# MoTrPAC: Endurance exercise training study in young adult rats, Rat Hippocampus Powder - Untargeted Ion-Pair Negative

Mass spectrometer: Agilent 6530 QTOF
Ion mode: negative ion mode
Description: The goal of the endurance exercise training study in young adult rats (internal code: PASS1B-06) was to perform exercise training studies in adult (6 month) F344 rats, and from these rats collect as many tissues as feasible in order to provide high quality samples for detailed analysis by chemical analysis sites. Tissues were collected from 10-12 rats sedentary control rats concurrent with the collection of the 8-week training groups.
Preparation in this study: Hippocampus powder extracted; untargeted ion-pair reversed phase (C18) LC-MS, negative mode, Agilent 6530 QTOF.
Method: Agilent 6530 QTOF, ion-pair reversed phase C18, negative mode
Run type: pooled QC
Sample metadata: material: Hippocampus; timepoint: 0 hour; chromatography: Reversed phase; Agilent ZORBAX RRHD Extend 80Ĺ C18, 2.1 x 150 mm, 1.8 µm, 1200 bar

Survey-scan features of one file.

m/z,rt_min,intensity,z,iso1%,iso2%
234.974,1.81,1.1e3,-,-,-
395.062,1.81,8.3e2,-,-,-
132.923,1.83,1.0e3,-,-,-
646.001,1.83,1.0e3,-,-,-
552.042,1.83,9.2e2,-,-,-
446.004,1.88,1.1e3,-,-,-
482.989,1.88,9.2e2,-,-,-
982.011,1.89,9.4e2,-,-,-
141.017,1.91,1.9e3,-,-,-
206.010,1.91,1.4e3,-,-,-
464.019,1.91,8.3e2,-,-,-
734.924,1.93,9.4e2,-,-,-
1038.933,1.94,1.6e3,-,-,-
392.966,1.94,1.1e3,-,-,-
621.963,1.94,9.4e2,-,-,-
644.996,1.94,8.4e2,-,-,-
574.944,1.96,1.3e3,-,-,-
654.948,1.96,9.3e2,-,-,-
592.939,1.98,1.1e3,-,-,-
714.960,1.98,1.1e3,-,-,-
400.980,1.98,8.5e2,-,-,-
480.985,1.99,2.1e3,-,-,-
381.010,1.99,1.6e3,-,-,-
598.959,1.99,1.2e3,-,-,-
703.006,1.99,1.1e3,-,-,-
658.944,1.99,1.0e3,-,-,-
1039.930,1.99,9.9e2,-,-,-
632.896,1.99,9.3e2,-,-,-
614.981,1.99,7.8e2,-,-,-
474.969,2.01,2.1e3,-,-,-
538.999,2.01,2.1e3,-,-,-
456.997,2.01,1.8e3,-,-,-
796.964,2.01,1.3e3,-,-,-
505.002,2.01,9.3e2,-,-,-
596.955,2.01,9.0e2,-,-,-
564.984,2.01,8.3e2,-,-,-
738.967,2.01,8.2e2,-,-,-
556.972,2.03,2.8e3,1,30,60
638.973,2.03,2.1e3,-,-,-
545.015,2.03,1.6e3,-,-,-
299.007,2.03,1.5e3,-,-,-
476.967,2.03,9.7e2,-,-,-
738.953,2.03,9.0e2,-,-,-
672.937,2.03,8.1e2,-,-,-
494.939,2.03,8.0e2,-,-,-
603.989,2.03,8.0e2,-,-,-
785.001,2.04,1.3e3,-,-,-
640.968,2.04,1.2e3,-,-,-
756.941,2.04,1.1e3,-,-,-
498.984,2.04,1.1e3,-,-,-
575.943,2.04,9.2e2,-,-,-
143.991,2.04,8.8e2,-,-,-
577.944,2.04,8.7e2,-,-,-
636.977,2.04,8.3e2,-,-,-
374.994,2.06,1.4e3,-,-,-
528.006,2.06,1.2e3,-,-,-
576.942,2.06,1.1e3,-,-,-
580.981,2.06,1.1e3,-,-,-
721.961,2.06,9.8e2,-,-,-
636.966,2.06,9.3e2,-,-,-
516.952,2.06,9.2e2,-,-,-
482.981,2.06,8.9e2,-,-,-
616.921,2.06,8.1e2,-,-,-
463.013,2.08,2.6e3,-,-,-
621.001,2.08,1.5e3,-,-,-
562.987,2.08,1.5e3,-,-,-
720.974,2.08,1.5e3,-,-,-
59.015,2.08,1.3e3,-,-,-
627.013,2.08,1.3e3,-,-,-
716.958,2.08,1.1e3,-,-,-
674.939,2.08,9.7e2,-,-,-
510.934,2.08,9.4e2,-,-,-
696.984,2.08,8.2e2,-,-,-
261.979,2.09,1.5e3,-,-,-
135.031,2.09,1.3e3,-,-,-
422.996,2.09,1.0e3,-,-,-
234.975,2.11,1.4e3,-,-,-
420.057,2.16,1.2e3,-,-,-
338.057,2.16,1.1e3,-,-,-
540.107,2.16,9.1e2,-,-,-
360.132,2.18,1.9e3,-,-,-
491.133,2.18,1.7e3,-,-,-
415.148,2.18,1.6e3,-,-,-
376.099,2.18,1.5e3,-,-,-
549.048,2.18,8.9e2,-,-,-
472.054,2.18,8.4e2,-,-,-
208.985,2.19,1.6e3,-,-,-
179.056,2.19,1.3e3,-,-,-
458.103,2.19,1.3e3,-,-,-
513.113,2.19,9.4e2,-,-,-
446.071,2.19,8.9e2,-,-,-
644.207,2.19,8.4e2,-,-,-
271.004,2.21,1.7e3,-,-,-
562.206,2.21,1.6e3,-,-,-
568.224,2.21,1.5e3,-,-,-
486.220,2.21,1.4e3,-,-,-
436.243,2.21,1.3e3,-,-,-
409.131,2.21,1.2e3,-,-,-
616.097,2.21,9.7e2,-,-,-
536.210,2.21,8.8e2,-,-,-
435.071,2.21,8.1e2,-,-,-
480.202,2.23,1.5e3,-,-,-
333.144,2.23,1.3e3,-,-,-
388.053,2.23,1.2e3,-,-,-
430.222,2.23,1.2e3,-,-,-
982.021,2.23,9.4e2,-,-,-
250.952,2.26,8.7e2,-,-,-
446.064,2.28,1.3e3,-,-,-
539.004,2.28,1.1e3,-,-,-
217.853,2.29,1.1e3,-,-,-
692.071,2.29,8.6e2,-,-,-
546.041,2.31,1.8e3,-,-,-
610.069,2.31,1.5e3,-,-,-
459.123,2.33,1.9e3,-,-,-
559.117,2.33,9.6e2,-,-,-
625.135,2.33,8.9e2,-,-,-
670.147,2.34,9.0e2,-,-,-
130.088,2.36,2.6e3,-,-,-
368.077,2.36,2.2e3,-,-,-
605.160,2.36,2.0e3,-,-,-
570.144,2.36,1.9e3,-,-,-
377.122,2.36,1.8e3,-,-,-
132.924,2.36,1.7e3,-,-,-
547.149,2.36,1.6e3,-,-,-
705.137,2.36,1.5e3,-,-,-
758.234,2.36,1.5e3,-,-,-
535.109,2.36,1.3e3,-,-,-
799.106,2.36,8.1e2,-,-,-
561.172,2.38,3.2e3,-,-,-
541.129,2.38,2.5e3,-,-,-
612.203,2.38,2.2e3,-,-,-
470.055,2.38,2.1e3,-,-,-
448.193,2.38,2.0e3,-,-,-
607.291,2.38,1.9e3,-,-,-
524.266,2.38,1.8e3,-,-,-
430.162,2.38,1.7e3,-,-,-
683.274,2.38,1.7e3,-,-,-
371.188,2.38,1.6e3,-,-,-
288.076,2.38,1.6e3,-,-,-
747.307,2.38,1.5e3,-,-,-
599.138,2.38,1.4e3,-,-,-
699.114,2.38,1.4e3,-,-,-
588.143,2.38,1.4e3,-,-,-
402.159,2.38,1.4e3,-,-,-
461.120,2.38,1.3e3,-,-,-
754.343,2.38,1.3e3,-,-,-
606.272,2.38,1.2e3,-,-,-
769.171,2.38,1.1e3,-,-,-
690.188,2.38,1.1e3,-,-,-
283.106,2.38,1.1e3,-,-,-
619.116,2.38,1.1e3,-,-,-
847.280,2.38,9.8e2,-,-,-
126.005,2.38,9.1e2,-,-,-
179.055,2.38,9.0e2,-,-,-
824.399,2.38,8.8e2,-,-,-
588.059,2.38,8.6e2,-,-,-
359.150,2.39,3.3e3,-,-,-
530.198,2.39,3.2e3,-,-,-
459.126,2.39,3.1e3,-,-,-
380.177,2.39,3.0e3,-,-,-
600.249,2.39,3.0e3,-,-,-
523.156,2.39,2.9e3,1,39,-
289.184,2.39,2.7e3,-,-,-
212.091,2.39,2.6e3,-,-,-
442.262,2.39,2.5e3,-,-,-
671.323,2.39,2.2e3,-,-,-
595.338,2.39,2.1e3,-,-,-
549.216,2.39,2.0e3,-,-,-
529.177,2.39,2.0e3,-,-,-
536.219,2.39,2.0e3,-,-,-
770.190,2.39,1.9e3,-,-,-
665.305,2.39,1.9e3,-,-,-
601.269,2.39,1.8e3,-,-,-
694.205,2.39,1.8e3,-,-,-
742.394,2.39,1.8e3,-,-,-
583.239,2.39,1.8e3,-,-,-
567.189,2.39,1.7e3,-,-,-
454.215,2.39,1.7e3,-,-,-
753.326,2.39,1.7e3,-,-,-
618.222,2.39,1.7e3,-,-,-
430.077,2.39,1.7e3,-,-,-
424.143,2.39,1.7e3,-,-,-
625.201,2.39,1.4e3,-,-,-
659.219,2.39,1.4e3,-,-,-
776.210,2.39,1.3e3,-,-,-
677.344,2.39,1.3e3,-,-,-
702.294,2.39,1.3e3,-,-,-
506.144,2.39,1.2e3,-,-,-
841.261,2.39,1.2e3,-,-,-
736.375,2.39,1.2e3,-,-,-
423.082,2.39,1.2e3,-,-,-
100.934,2.39,1.1e3,-,-,-
577.219,2.39,1.0e3,-,-,-
687.172,2.39,9.9e2,-,-,-
539.127,2.39,9.7e2,-,-,-
505.087,2.39,9.6e2,-,-,-
863.130,2.39,8.1e2,-,-,-
277.084,2.41,3.3e3,-,-,-
130.944,2.41,3.1e3,-,-,-
594.230,2.41,3.0e3,-,-,-
